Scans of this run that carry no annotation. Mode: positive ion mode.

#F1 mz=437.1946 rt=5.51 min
437.196; 100
303.111; 13
229.078; 10
396.134; 7
402.115; 7
250.137; 7
257.883; 7
237.063; 7
306.107; 7
303.996; 6
243.928; 6
120.091; 6
287.051; 6
135.082; 5
435.247; 5
194.958; 5
303.158; 5
295.137; 5
164.921; 5
332.985; 5
176.068; 5
210.045; 4

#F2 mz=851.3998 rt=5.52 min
437.195; 100
438.198; 26
807.996; 11
439.206; 7
177.978; 5
436.979; 5
628.588; 5
615.913; 5
80.948; 5
552.801; 5
647.872; 5
298.139; 4
416.031; 4
798.592; 4
559.223; 4
683.885; 4
710.941; 4
361.862; 4
409.106; 4
220.959; 4
176.036; 4
262.939; 4

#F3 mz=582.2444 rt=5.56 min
437.197; 100
438.202; 21
110.071; 16
135.005; 16
415.212; 16
497.010; 16
264.062; 15
120.087; 13
289.958; 13
244.096; 13
323.008; 13
350.941; 13
372.098; 13
176.913; 12
453.150; 12
424.925; 12
164.936; 11
485.764; 11
437.890; 11
451.928; 11
424.876; 10
284.893; 10

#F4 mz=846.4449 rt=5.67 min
437.196; 100
415.211; 28
135.081; 15
416.217; 15
281.139; 7
119.085; 7
147.064; 7
418.227; 6
499.024; 6
808.990; 6
496.274; 5
200.983; 5
233.082; 5
151.964; 5
174.121; 5
375.923; 5
808.026; 5
119.101; 5
433.227; 5
438.197; 5
739.684; 5
347.883; 5

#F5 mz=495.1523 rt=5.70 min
437.193; 100
438.198; 35
437.238; 18
290.124; 13
436.962; 11
382.823; 10
439.203; 10
265.070; 10
256.996; 9
232.924; 9
303.116; 9
243.122; 9
254.028; 9
264.960; 9
136.061; 9
343.200; 8
316.942; 8
339.982; 8
409.142; 8
175.030; 7
397.952; 7
369.277; 7

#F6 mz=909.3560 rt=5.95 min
437.193; 100
438.197; 21
438.260; 21
437.278; 17
433.198; 15
283.040; 15
307.082; 14
495.150; 14
378.959; 14
404.995; 13
453.192; 13
499.159; 13
489.948; 12
294.034; 12
337.100; 11
371.937; 11
542.872; 11
852.827; 11
294.065; 11
746.968; 11
288.815; 11
669.004; 11

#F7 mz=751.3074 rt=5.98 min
437.194; 100
337.106; 85
438.199; 43
338.111; 31
438.247; 16
308.170; 13
339.103; 12
209.130; 10
213.032; 10
311.957; 10
338.148; 10
336.188; 9
278.752; 9
571.071; 9
270.981; 9
283.157; 9
330.906; 8
577.459; 8
633.762; 8
150.974; 8
187.022; 8
717.060; 8

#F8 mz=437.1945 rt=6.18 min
437.194; 100
303.119; 23
188.897; 11
237.921; 11
149.026; 10
228.760; 10
152.104; 10
120.914; 9
339.088; 9
108.092; 9
120.082; 9
324.984; 8
216.075; 8
393.188; 8
401.175; 8
302.985; 7
130.042; 7
155.043; 7
310.982; 7
369.155; 7
435.692; 6
299.772; 5

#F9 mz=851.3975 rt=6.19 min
437.194; 100
438.192; 27
439.197; 16
437.252; 13
184.073; 8
158.008; 8
256.821; 8
175.049; 7
303.120; 7
384.915; 7
185.072; 7
134.017; 7
195.031; 7
435.281; 7
439.522; 7
808.995; 7
380.039; 6
829.954; 6
89.066; 6
747.017; 6
119.085; 6
414.856; 6

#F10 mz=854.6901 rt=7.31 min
184.073; 100
810.018; 17
104.106; 16
253.930; 14
645.616; 14
534.810; 13
378.185; 13
854.694; 13
134.999; 13
453.171; 13
132.983; 13
552.618; 12
185.075; 11
372.970; 11
506.865; 11
244.090; 11
321.131; 11
439.213; 11
379.288; 10
759.000; 10
600.469; 10
186.191; 9

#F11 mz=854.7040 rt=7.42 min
184.070; 100
185.081; 13
469.227; 13
307.016; 12
459.205; 12
529.985; 12
854.695; 11
235.005; 11
233.158; 11
726.717; 11
365.160; 11
613.917; 10
560.762; 10
482.143; 10
456.869; 9
216.920; 9
334.805; 9
266.841; 9
445.863; 9
492.796; 9
120.004; 9
294.134; 9

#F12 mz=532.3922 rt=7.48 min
532.392; 100
349.183; 37
188.993; 19
97.104; 17
476.264; 16
529.047; 16
376.799; 15
235.005; 14
374.810; 14
303.937; 14
406.028; 14
528.832; 13
135.003; 13
232.924; 13
452.313; 13
490.195; 13
530.438; 13
441.145; 12
315.969; 12
230.217; 12
322.805; 12
408.704; 11

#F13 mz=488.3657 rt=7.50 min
488.368; 100
218.798; 61
218.819; 53
238.099; 48
167.150; 45
434.216; 43
318.395; 42
236.993; 41
112.894; 39
276.143; 39
475.692; 39
143.080; 38
135.006; 37
162.994; 37
244.876; 37
247.093; 34
427.227; 34
377.204; 33
307.026; 32
343.230; 32
130.083; 31
165.021; 31

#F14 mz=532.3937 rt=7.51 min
532.396; 100
210.161; 35
160.041; 31
135.001; 29
312.980; 26
190.982; 26
294.205; 25
250.807; 25
260.158; 25
401.817; 25
362.933; 23
265.987; 23
304.787; 23
375.912; 23
329.941; 21
294.963; 21
308.763; 20
417.301; 19
271.079; 19
261.101; 18
399.882; 17
512.251; 17

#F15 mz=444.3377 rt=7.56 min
444.339; 100
261.133; 19
336.188; 19
429.069; 16
355.120; 16
163.126; 16
381.967; 15
174.150; 14
264.957; 14
212.110; 14
279.130; 13
161.103; 13
202.089; 13
323.254; 13
340.150; 12
211.028; 11
225.091; 11
289.971; 11
338.166; 10
424.310; 10
204.101; 10
390.912; 10

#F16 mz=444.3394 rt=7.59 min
444.336; 100
327.141; 44
411.304; 43
134.016; 42
138.942; 39
261.143; 35
121.102; 35
133.984; 34
417.731; 34
297.127; 34
321.349; 32
427.514; 32
371.381; 31
146.171; 29
138.909; 26
421.971; 26
413.387; 23
381.703; 20
134.999; 18
277.244; 18
301.136; 18
291.930; 16

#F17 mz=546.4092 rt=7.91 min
546.406; 100
191.026; 38
315.955; 36
306.897; 35
214.153; 35
164.913; 33
343.271; 28
184.978; 28
252.283; 28
223.017; 28
189.015; 27
226.944; 26
541.174; 26
423.128; 25
176.063; 23
167.044; 23
174.064; 22
203.953; 21
243.088; 21
371.987; 20
200.859; 19
543.706; 18

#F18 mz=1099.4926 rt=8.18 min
569.231; 100
570.235; 61
571.228; 14
327.098; 7
570.331; 6
201.107; 6
447.754; 5
491.670; 5
572.237; 5
971.620; 5
338.982; 5
749.801; 5
494.120; 5
589.110; 5
696.769; 5
569.091; 4
445.070; 4
755.751; 4
568.181; 4
848.936; 4
908.719; 4
469.266; 4

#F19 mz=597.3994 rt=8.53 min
219.173; 100
220.177; 25
161.091; 12
244.105; 11
90.977; 10
322.190; 10
113.058; 9
497.275; 9
163.105; 8
302.791; 8
124.080; 8
138.909; 8
151.098; 8
203.141; 8
297.885; 8
561.047; 7
221.180; 7
165.110; 7
176.062; 7
594.279; 6
315.308; 6
319.047; 6

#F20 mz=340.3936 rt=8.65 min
340.395; 100
100.079; 12
189.072; 11
165.059; 11
176.103; 10
309.186; 10
212.113; 8
218.986; 8
296.145; 6
238.087; 5

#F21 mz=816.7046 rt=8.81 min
184.073; 100
67.075; 12
347.024; 12
633.585; 10
173.179; 10
135.002; 10
477.064; 9
423.199; 9
509.058; 9
185.071; 9
327.224; 8
484.749; 8
141.937; 8
292.970; 8
348.967; 8
284.012; 8
422.716; 8
121.034; 8
171.215; 8
247.244; 8
339.303; 8
407.051; 7

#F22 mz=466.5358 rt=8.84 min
466.534; 100
168.035; 11
233.062; 10
190.022; 9
400.177; 9
420.871; 9
152.104; 9
169.086; 9
281.915; 9
302.795; 8
464.328; 8
428.190; 8
358.441; 7
232.064; 6
252.839; 6
320.114; 6
176.055; 6
464.790; 5
266.130; 5
221.876; 5
270.304; 4
463.056; 4

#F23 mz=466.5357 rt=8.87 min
466.536; 100
230.088; 13
243.845; 13
227.199; 13
237.106; 12
251.056; 12
212.047; 11
164.024; 11
207.003; 11
362.203; 11
134.024; 10
296.868; 10
138.910; 10
270.854; 10
242.283; 10
226.960; 9
451.435; 9
216.915; 8
460.050; 8
386.235; 8
414.703; 8
184.889; 8

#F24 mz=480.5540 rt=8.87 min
480.551; 100
162.050; 15
124.932; 14
134.994; 13
90.978; 12
246.956; 11
461.343; 10
107.074; 10
111.003; 10
158.957; 10
355.163; 10
279.098; 9
242.933; 9
337.104; 9
184.888; 8
138.900; 8
218.922; 8
240.856; 8
337.155; 8
359.220; 8
176.066; 8
346.113; 8

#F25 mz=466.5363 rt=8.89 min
466.534; 100
200.972; 15
323.209; 14
270.314; 13
250.854; 13
242.286; 13
104.008; 11
267.143; 11
226.032; 10
218.972; 10
406.333; 10
279.151; 9
331.224; 9
354.215; 9
185.893; 9
45.017; 8
199.035; 8
134.997; 7
156.992; 7
189.015; 7
431.755; 7
91.905; 6

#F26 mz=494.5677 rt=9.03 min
494.566; 100
307.107; 14
134.999; 14
184.886; 12
79.077; 12
116.067; 12
244.844; 12
300.809; 12
258.820; 11
215.862; 11
242.843; 11
299.360; 11
485.825; 11
253.054; 11
349.294; 10
133.086; 10
296.888; 10
151.010; 9
90.983; 9
300.968; 9
88.954; 9
192.036; 9

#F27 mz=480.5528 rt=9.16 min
480.553; 100
256.296; 12
184.892; 9
244.846; 9
80.946; 9
90.976; 8
193.071; 8
245.067; 7
443.265; 7
228.263; 7
322.352; 7
85.882; 7
227.199; 7
240.233; 7
300.803; 6
184.984; 6
275.952; 6
169.026; 6
265.913; 6
242.850; 6
242.283; 6
337.103; 6

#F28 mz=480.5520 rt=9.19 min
480.552; 100
228.267; 12
256.297; 11
270.324; 7
337.100; 7
135.117; 7
170.809; 7
193.989; 5
116.057; 5
379.332; 5
204.892; 5
419.225; 5
223.113; 5
227.124; 5
337.145; 5
430.175; 5
246.148; 4
108.004; 4
339.111; 4
184.888; 4
185.105; 4
476.747; 4

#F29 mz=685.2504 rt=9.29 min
643.293; 100
644.294; 52
643.351; 15
683.228; 13
645.300; 12
621.325; 10
661.330; 9
472.086; 9
352.835; 8
151.149; 8
176.057; 8
433.135; 7
204.047; 7
279.114; 7
631.705; 7
212.037; 7
510.187; 7
364.969; 7
391.219; 7
219.118; 7
622.319; 7
635.433; 7

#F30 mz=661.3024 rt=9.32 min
643.293; 100
644.295; 44
659.275; 33
661.303; 25
565.245; 24
645.306; 22
510.193; 21
509.187; 18
621.309; 17
510.277; 14
177.087; 13
409.218; 12
277.916; 12
113.056; 12
223.053; 12
241.061; 12
297.120; 12
193.039; 11
643.395; 11
659.584; 11
405.082; 11
133.068; 10

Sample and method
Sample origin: Homo sapiens
MS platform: maXis
Preparation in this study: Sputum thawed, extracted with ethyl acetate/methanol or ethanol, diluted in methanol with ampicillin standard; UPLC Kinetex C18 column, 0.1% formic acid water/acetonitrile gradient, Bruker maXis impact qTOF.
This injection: material: mouth rinse; method: C18 reversed-phase, positive ESI, maXis qTOF
Project: Cross Sectional CF Sputum Samples
Keywords: cystic fibrosis, sputum
